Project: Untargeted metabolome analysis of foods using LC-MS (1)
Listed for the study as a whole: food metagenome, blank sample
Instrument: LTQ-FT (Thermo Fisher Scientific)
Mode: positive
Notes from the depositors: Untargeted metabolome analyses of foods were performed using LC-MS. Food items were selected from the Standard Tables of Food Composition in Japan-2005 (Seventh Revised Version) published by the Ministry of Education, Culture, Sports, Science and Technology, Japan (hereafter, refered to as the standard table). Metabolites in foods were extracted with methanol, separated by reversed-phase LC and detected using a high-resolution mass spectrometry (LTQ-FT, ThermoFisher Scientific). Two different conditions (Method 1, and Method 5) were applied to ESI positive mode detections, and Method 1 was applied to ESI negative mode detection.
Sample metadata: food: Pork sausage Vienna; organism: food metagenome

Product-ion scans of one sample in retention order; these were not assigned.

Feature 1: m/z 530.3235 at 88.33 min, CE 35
512.2624:100 487.4660:3 469.2784:12 389.3529:65 315.2542:4 297.3632:4

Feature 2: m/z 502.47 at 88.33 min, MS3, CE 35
443.4109:100 263.2565:4

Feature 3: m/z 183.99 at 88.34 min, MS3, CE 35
166.0483:17 124.9845:31 86.0071:100 71.1271:7

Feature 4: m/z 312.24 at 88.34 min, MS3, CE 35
227.0840:100 164.1251:5 112.0074:7

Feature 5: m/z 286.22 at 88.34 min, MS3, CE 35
201.0887:100

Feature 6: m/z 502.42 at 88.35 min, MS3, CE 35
444.3347:47 443.3304:100 163.1535:4

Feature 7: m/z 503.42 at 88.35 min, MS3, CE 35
444.4264:100 443.3971:20 308.0581:4

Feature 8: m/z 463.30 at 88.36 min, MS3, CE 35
420.2597:100 419.4696:19 418.5552:8 350.0827:4 339.4241:4 335.1382:5 309.3511:12 266.1045:26 262.3740:13 155.1244:4

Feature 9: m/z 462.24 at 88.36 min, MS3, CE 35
444.3714:10 419.2140:100 279.0603:4 265.2090:22

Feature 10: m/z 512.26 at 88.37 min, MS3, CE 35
494.3422:6 469.3637:100 432.5917:10 358.3881:40 315.2766:12 299.3258:3 297.4168:9 279.3270:4 253.0371:6 217.1865:3

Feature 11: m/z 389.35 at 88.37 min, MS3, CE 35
371.3752:68 315.2888:78 297.2108:100 217.2364:33 215.2651:62 212.9560:36 210.9948:48 203.2461:65 201.3798:55 173.1590:38 142.9749:34 131.0523:78 120.9910:38 116.7839:45

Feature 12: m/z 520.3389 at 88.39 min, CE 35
503.4106:69 502.4295:100 184.0239:21
